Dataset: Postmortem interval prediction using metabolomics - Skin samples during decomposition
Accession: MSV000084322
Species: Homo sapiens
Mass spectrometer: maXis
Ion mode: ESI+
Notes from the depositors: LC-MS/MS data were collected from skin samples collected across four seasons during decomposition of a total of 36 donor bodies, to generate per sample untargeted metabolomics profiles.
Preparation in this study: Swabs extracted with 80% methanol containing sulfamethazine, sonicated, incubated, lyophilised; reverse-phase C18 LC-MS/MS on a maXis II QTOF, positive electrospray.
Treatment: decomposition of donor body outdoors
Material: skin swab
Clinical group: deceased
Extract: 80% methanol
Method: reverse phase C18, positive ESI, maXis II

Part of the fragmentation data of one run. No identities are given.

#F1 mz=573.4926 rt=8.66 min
dominant [over 30%]: [293.2030 573.4868]
intermediate [5 to 30%]: [94.0749 106.0827 159.0705 279.2411 291.1896 292.1791 319.2146 338.0969 377.2203 475.4257 571.4054 571.4581]

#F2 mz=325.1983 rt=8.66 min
dominant [over 30%]: [325.1966]
intermediate [5 to 30%]: [107.0537 177.1509 193.1577 250.0372 282.2177 323.1836 323.2948]

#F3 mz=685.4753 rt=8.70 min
dominant [over 30%]: [275.1837 465.3503 683.4806 685.4802]
intermediate [5 to 30%]: [83.0886 117.0935 163.1087 207.1008 238.1404 280.2469 309.2309 331.1874 372.1036 435.2092]

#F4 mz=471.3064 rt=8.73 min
dominant [over 30%]: [471.3055]
intermediate [5 to 30%]: [95.0862 111.1079 125.1279 137.1006 199.1290 213.1426 215.1562 236.1459 244.1128 253.2544 297.2730 310.2925 469.4124]

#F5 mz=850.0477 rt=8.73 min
dominant [over 30%]: [283.2649 808.0029 847.6148 850.0443]
intermediate [5 to 30%]: [229.1490 319.9247 359.9460 435.3061 501.3417 635.9853 675.9858 677.0104 807.8541 808.9699]

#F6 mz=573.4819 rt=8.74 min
dominant [over 30%]: [291.1639 293.1971 295.2437 317.1639 365.1238 571.3810 571.4345]
intermediate [5 to 30%]: [197.1171 251.1327 279.1995 283.2635 412.2589 554.4010 557.4761]

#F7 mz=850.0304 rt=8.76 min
dominant [over 30%]: [808.0079]
intermediate [5 to 30%]: [280.1807 283.2607 396.2944 462.3669 543.9604 675.9861 807.8685 808.9915 810.0032 846.6260 847.4921 847.6585 848.5018]

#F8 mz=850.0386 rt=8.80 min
dominant [over 30%]: [675.9767 807.9940]
intermediate [5 to 30%]: [135.1225 174.1175 174.1566 245.9364 248.9057 249.1722 686.6019 807.8882 808.9650 810.0132 846.6291 850.0455]

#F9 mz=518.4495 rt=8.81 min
dominant [over 30%]: [201.1678 233.1161 234.1134 235.1212 236.1924 402.3611 516.4067 518.4565]
intermediate [5 to 30%]: [177.1357 207.1388 233.0806 319.2149 403.3972 516.2842]

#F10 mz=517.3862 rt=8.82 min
dominant [over 30%]: [97.0911 162.0896 233.1090 517.3936]
intermediate [5 to 30%]: [99.0827 107.0866 235.1216 236.1925 237.1922 274.0619 311.2535 326.3166 511.5771 515.3672]

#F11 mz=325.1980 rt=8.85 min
dominant [over 30%]: [325.1985]
intermediate [5 to 30%]: [233.1223 296.3152 307.2387 322.3486]

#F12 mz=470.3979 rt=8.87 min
dominant [over 30%]: [213.1489 297.2803 429.3719 430.3772]
intermediate [5 to 30%]: [96.0789 193.1697 213.0705 213.1776 214.1475 229.1339 303.2633 341.3306 429.2898 436.3620]

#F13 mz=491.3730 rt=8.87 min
dominant [over 30%]: [491.3690]
intermediate [5 to 30%]: [99.0455 213.1606 214.1423 320.0968 321.2618 326.2933 336.8065 365.8944 386.3368 408.8061 421.9050 446.4284 451.3413]

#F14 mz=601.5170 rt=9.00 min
dominant [over 30%]: [601.5212]
intermediate [5 to 30%]: [145.0813 169.1219 197.1528 269.2445 289.2560 301.2430 323.3000 365.1311 413.3566 475.4077 598.4876 599.4072 599.4467]

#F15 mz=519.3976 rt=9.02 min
dominant [over 30%]: [519.3948]
intermediate [5 to 30%]: [95.0751 134.0759 163.1396 221.1194 235.1245 239.1680 278.2006 462.4148 475.3635 502.3666 503.4145 516.4406 517.4012]

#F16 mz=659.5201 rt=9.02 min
dominant [over 30%]: [657.4847 659.5219]
intermediate [5 to 30%]: [123.0831 181.1537 199.1287 248.1795 251.2245 255.2165 325.2710 401.2357 495.2636 499.3491 607.4053 656.5065]

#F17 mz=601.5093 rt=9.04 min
dominant [over 30%]: [185.1364 193.2022 261.0895 261.2272 261.2503 293.2805 295.2416 319.1848 386.3928 489.3689 489.3912 583.4749 585.4484 599.4799]

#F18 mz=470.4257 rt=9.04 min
dominant [over 30%]: [179.1443 215.1581 453.3480 453.3847 454.3712]
intermediate [5 to 30%]: [83.0806 93.0736 127.1194 135.0931 161.1365 195.0625 197.1515 248.2517 467.3558]

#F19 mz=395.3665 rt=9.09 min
dominant [over 30%]: [91.0320 133.0910 145.1015 159.1219 173.1370 174.1256 273.2455 275.2589 278.2282 284.1948 301.3098 313.2917 329.3094 366.3434]

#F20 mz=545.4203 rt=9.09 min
dominant [over 30%]: [108.0889 115.0590 207.1275 215.1575 251.0557 252.2743 263.2170 269.2150 270.2154 309.2279 373.2924 421.1294 425.2732 545.4138]

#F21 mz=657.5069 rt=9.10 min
dominant [over 30%]: [657.4982]
intermediate [5 to 30%]: [167.0943 262.1975 275.1961 323.2940 341.2204 401.2280 411.3464 412.3646 484.2905 654.6132 655.4343 655.6214 655.6405]

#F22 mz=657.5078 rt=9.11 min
dominant [over 30%]: [127.0705 163.1161 195.1273 227.0650 246.2232 257.2136 263.2341 298.2845 336.2650 339.2907 372.3224 654.5638 655.5041 655.5508]

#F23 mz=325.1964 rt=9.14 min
dominant [over 30%]: [99.0387 163.0769 256.2534 291.2005 307.2547 309.1597 309.2646]

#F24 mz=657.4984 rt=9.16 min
dominant [over 30%]: [655.4918 657.5079]
intermediate [5 to 30%]: [173.1437 211.1380 283.1994 317.2162 359.2582 403.1713 403.2743 411.3574 501.4035 590.4677 654.5319]
minor [up to 5%]: [355.2402]

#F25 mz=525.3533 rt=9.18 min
dominant [over 30%]: [525.3598]
intermediate [5 to 30%]: [119.0859 213.1504 245.2150 248.1682 253.1722 259.1926 326.3043 400.6954 403.3086 464.4007 505.4135 523.3333 523.4565]

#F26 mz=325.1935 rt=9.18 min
dominant [over 30%]: [181.0926 231.0791 249.1177 307.2827 323.2582]

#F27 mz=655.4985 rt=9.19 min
dominant [over 30%]: [95.0820 165.0944 179.1420 185.1340 239.1336 241.1924 279.2167 321.2827 322.2836 337.1253 338.0997 339.2939 637.4460 653.4701]

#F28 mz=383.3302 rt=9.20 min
dominant [over 30%]: [383.3278]
intermediate [5 to 30%]: [97.0675 131.0835 147.0842 149.1335 159.1035 161.0995 247.2296 248.2460 305.3244 325.2916]
minor [up to 5%]: [148.0639 171.1058 173.1332]

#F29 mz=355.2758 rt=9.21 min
dominant [over 30%]: [284.2917 285.2058 353.2612]
intermediate [5 to 30%]: [121.0464]

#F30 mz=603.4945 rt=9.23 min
dominant [over 30%]: [319.1785 601.4392 603.4855]
intermediate [5 to 30%]: [133.1045 161.0868 183.1439 227.1864 317.1403 317.1631 323.2835 345.2518 567.0755 589.4960 601.5068]

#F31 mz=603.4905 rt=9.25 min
dominant [over 30%]: [183.1222 297.2788 317.1627 319.1841 319.2243 323.2513 589.4720 601.4074 601.4385 601.4779 603.4958]
intermediate [5 to 30%]: [227.1942 276.2807 320.2381]

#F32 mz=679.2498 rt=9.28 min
dominant [over 30%]: [337.1005 365.1358]
intermediate [5 to 30%]: [113.0975 162.0935 171.1037 267.1589 283.2433 338.1012 366.1078 366.1403 597.9476 645.4535 676.5228 676.6045]

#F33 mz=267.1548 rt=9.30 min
dominant [over 30%]: [267.1524]
intermediate [5 to 30%]: [171.0856 209.0954 223.0291 251.1626]

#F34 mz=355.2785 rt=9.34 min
dominant [over 30%]: [355.2838]
intermediate [5 to 30%]: [299.2083 351.3357 353.3776 353.7047]
minor [up to 5%]: [336.4085]

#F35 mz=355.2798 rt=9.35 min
dominant [over 30%]: [355.2784]
intermediate [5 to 30%]: [109.0910 137.1322]

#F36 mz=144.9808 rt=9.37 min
dominant [over 30%]: [121.9485 121.9654 144.9847]
intermediate [5 to 30%]: [103.9370 103.9596 131.9623]

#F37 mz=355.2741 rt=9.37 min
dominant [over 30%]: [285.0099 337.2253 353.3012]

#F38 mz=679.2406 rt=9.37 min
dominant [over 30%]: [337.1092 365.1343]
intermediate [5 to 30%]: [119.0844 228.0320 283.2508 337.0685 338.1130 365.0877 366.1327 367.1445 676.5143 676.5831 677.3973 677.5805]

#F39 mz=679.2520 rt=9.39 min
dominant [over 30%]: [337.0967 365.1290]
intermediate [5 to 30%]: [195.1210 243.2150 283.2537 337.0025 353.3944 365.2699 366.1379 676.4937 676.5710 677.4051 677.5029 677.5362]

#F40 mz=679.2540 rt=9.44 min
dominant [over 30%]: [283.2646 337.1086 365.1337 677.5247]
intermediate [5 to 30%]: [284.2622 337.0251 337.0748 366.1376 658.5430 676.5143 676.5540 676.6023 676.6450 677.4692]

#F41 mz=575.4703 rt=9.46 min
dominant [over 30%]: [573.4329 575.4708]
intermediate [5 to 30%]: [95.0492 99.0802 109.1009 123.0772 177.1235 193.1371 195.1399 247.2438 265.2455 279.2404 319.2150 573.4843]

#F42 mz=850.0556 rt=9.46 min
dominant [over 30%]: [808.0110]
intermediate [5 to 30%]: [177.1128 225.1536 251.1254 265.1441 283.2366 283.2640 341.0081 355.0645 371.1079 549.3713 553.3900 675.9567 847.6570]

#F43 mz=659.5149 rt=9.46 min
dominant [over 30%]: [657.5026 659.5182]
intermediate [5 to 30%]: [145.0913 163.1366 167.1484 177.1113 283.2568 309.2592 323.2879 365.1194 366.2415 462.4281 546.4392 641.5047]

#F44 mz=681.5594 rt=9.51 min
dominant [over 30%]: [337.1078 365.1340 679.5482 681.5663]
intermediate [5 to 30%]: [209.1163 298.2470 309.2803 337.0441 338.1084 339.1224 366.1076 366.1450 410.2892 679.5107]

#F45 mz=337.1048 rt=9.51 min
dominant [over 30%]: [337.1039]
minor [up to 5%]: [165.1643 167.1455 233.2325 245.2181 335.1760 335.2184]

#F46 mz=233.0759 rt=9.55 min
dominant [over 30%]: [233.0746]
intermediate [5 to 30%]: [120.0556]

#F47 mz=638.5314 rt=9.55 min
dominant [over 30%]: [279.2371 297.1733 297.2445 636.4705 636.5232]
intermediate [5 to 30%]: [237.0032 266.2630 279.2106 297.2003 309.2671 337.0643 561.4948 617.4935 635.3772]

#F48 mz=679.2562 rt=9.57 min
dominant [over 30%]: [283.2630 284.2649 337.1042 365.1334]
intermediate [5 to 30%]: [338.0669 338.1012 366.1472 367.1260 381.2752 676.5652 676.6044 677.4231 677.4959 677.5175]

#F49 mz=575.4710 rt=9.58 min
dominant [over 30%]: [197.1293 291.1931 293.1963 295.1931 296.2776 297.2450 319.2069 319.2330 337.0946 387.2306 414.1865 499.4616 573.4086 573.4578]

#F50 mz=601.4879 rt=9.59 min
dominant [over 30%]: [601.4810]
intermediate [5 to 30%]: [111.0815 159.1141 171.1267 280.2076 295.2500 319.2300 320.2155]
minor [up to 5%]: [135.0824 191.1840 269.2178 278.2161 283.2808 599.4819]

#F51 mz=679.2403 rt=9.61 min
dominant [over 30%]: [283.2538 337.1064 365.1336]
intermediate [5 to 30%]: [81.0057 252.2771 284.2651 337.0715 338.0872 366.1421 366.1592 367.1555 676.5364 677.5338 677.6099]

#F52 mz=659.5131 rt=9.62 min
dominant [over 30%]: [657.5131 659.5139]
intermediate [5 to 30%]: [121.0801 151.1539 233.1499 279.2348 297.2056 319.2017 323.2954 345.2231 403.2375 571.4586 623.4213 656.5001]

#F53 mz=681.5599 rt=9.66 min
dominant [over 30%]: [365.1329 681.5605]
intermediate [5 to 30%]: [199.1440 253.1309 283.2636 337.1036 365.0620 366.1421 367.1429 679.5317]
minor [up to 5%]: [95.0810 229.1983 309.2736 338.1056]

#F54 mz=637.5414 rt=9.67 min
dominant [over 30%]: [297.2460 637.5441]
intermediate [5 to 30%]: [169.1341 279.2128 280.2432 295.2322 323.2800 339.2882 353.2644 617.5211 618.5073 634.4861 635.4518 635.5063]

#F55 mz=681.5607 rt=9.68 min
dominant [over 30%]: [337.1064 365.1348 681.5631]
intermediate [5 to 30%]: [233.1789 283.2636 338.1069 349.3169 366.1440 678.6217 679.5082 679.5429]
minor [up to 5%]: [274.1593 337.0569 379.2225]

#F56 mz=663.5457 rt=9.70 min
dominant [over 30%]: [663.5555]
intermediate [5 to 30%]: [139.0749 151.1134 183.0340 297.2863 311.2827 349.2072 435.2649 473.4041 575.3346 660.5422 660.5690 661.5059 661.5450]

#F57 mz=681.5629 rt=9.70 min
dominant [over 30%]: [337.1016 365.1269 681.5590]
intermediate [5 to 30%]: [169.1202 237.1715 247.2256 337.2718 338.1008 366.0631 366.1301 379.2462 401.2203 402.2113 446.2042]

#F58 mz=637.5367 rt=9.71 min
dominant [over 30%]: [637.5366]
intermediate [5 to 30%]: [123.1283 211.0177 277.2183 325.1913 333.2805 337.1096 352.2063 617.5215 618.5155 634.4181 634.5007 635.4905 635.5200]

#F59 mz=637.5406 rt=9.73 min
dominant [over 30%]: [637.5410]
intermediate [5 to 30%]: [155.1343 171.0942 227.1728 297.2634 309.2464 323.2683 324.2902 337.1150 353.2705 355.2511 377.2622 617.5079 635.5248]

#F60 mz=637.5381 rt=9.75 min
dominant [over 30%]: [637.5392]
intermediate [5 to 30%]: [141.1163 169.1515 323.3080 325.2003 327.2241 337.1122 341.2932 353.2722 355.2882 371.1265 381.1819 635.3856 635.4887]

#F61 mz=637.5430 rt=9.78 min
dominant [over 30%]: [635.5131 637.5391]
intermediate [5 to 30%]: [111.1152 169.1182 255.2125 265.2693 305.2159 325.1684 339.2793 354.2368 507.3919 603.4479 617.5170 635.5647]

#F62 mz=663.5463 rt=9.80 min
dominant [over 30%]: [182.0560 207.0787 262.2532 264.2790 309.2907 311.3038 313.1336 315.1913 351.1204 381.2751 493.3031 661.4865 661.5291]
intermediate [5 to 30%]: [365.1879]

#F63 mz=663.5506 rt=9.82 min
dominant [over 30%]: [158.1545 165.0750 191.1169 261.1722 264.2592 310.2855 347.2068 394.2613 448.3021 615.1937 628.6030 661.3953 661.5043 661.6214]

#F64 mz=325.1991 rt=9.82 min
dominant [over 30%]: [181.9300 191.1439 191.7930 247.1464 269.1902]

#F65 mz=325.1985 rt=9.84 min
dominant [over 30%]: [325.2021]
intermediate [5 to 30%]: [261.8706 279.1456 309.0442]
minor [up to 5%]: [131.8280 219.1477]

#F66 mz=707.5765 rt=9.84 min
dominant [over 30%]: [365.1351 707.5745]
intermediate [5 to 30%]: [175.1473 264.2635 311.2892 366.1393 477.3353 705.5294]
minor [up to 5%]: [265.1459 265.2594 283.2558 367.1793 369.2963 566.3545]

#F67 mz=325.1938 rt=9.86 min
dominant [over 30%]: [198.2001 269.1206 307.2581 309.2209]
intermediate [5 to 30%]: [267.1573]

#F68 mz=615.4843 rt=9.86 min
dominant [over 30%]: [613.4823 615.4792]
intermediate [5 to 30%]: [150.0863 197.1414 261.1075 283.2630 297.2804 309.3084 331.2809 339.2552 349.2975 447.2907 613.4334 613.5423]

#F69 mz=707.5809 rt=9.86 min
dominant [over 30%]: [365.1360 707.5782]
intermediate [5 to 30%]: [136.0862 173.1392 243.0928 266.9827 297.1370 313.1856 315.1530 337.0938 366.1338 408.2900 425.3054 541.4136]

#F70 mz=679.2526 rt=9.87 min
dominant [over 30%]: [337.1019 365.1331]
intermediate [5 to 30%]: [283.2696 338.1051 366.1382]
minor [up to 5%]: [676.5875 676.6293 677.5811 677.6530]

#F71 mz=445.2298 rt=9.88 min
dominant [over 30%]: [259.0172 333.0894 443.3242 445.2256]
intermediate [5 to 30%]: [174.0379 177.0254 178.0827 180.0898 233.0712 233.1183 389.1718 440.9669 443.2978 443.3607]

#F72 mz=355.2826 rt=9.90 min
dominant [over 30%]: [355.2802]
intermediate [5 to 30%]: [189.0120 224.1107 286.9574 353.1785]

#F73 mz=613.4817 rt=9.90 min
dominant [over 30%]: [613.4753]
intermediate [5 to 30%]: [283.2629 295.2455 295.2677 296.8612 305.1469 331.2159 355.2910 365.0770 389.2235 447.2458 474.3917 568.2480]
minor [up to 5%]: [361.3185]

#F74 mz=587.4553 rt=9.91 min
dominant [over 30%]: [587.4601]
intermediate [5 to 30%]: [95.0852 184.9787 211.0941 283.2608 290.2160 307.2265 331.1902 364.2018 365.1300 419.1816 584.5416 585.4239 585.4729]

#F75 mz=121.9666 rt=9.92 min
dominant [over 30%]: [121.9683]
intermediate [5 to 30%]: [121.9466]

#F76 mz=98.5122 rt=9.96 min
dominant [over 30%]: [87.0057 88.0067 92.9498 97.0033]

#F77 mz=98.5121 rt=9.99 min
dominant [over 30%]: [87.0016 88.0046 90.0029 97.0083]
intermediate [5 to 30%]: [89.9464 96.0113]
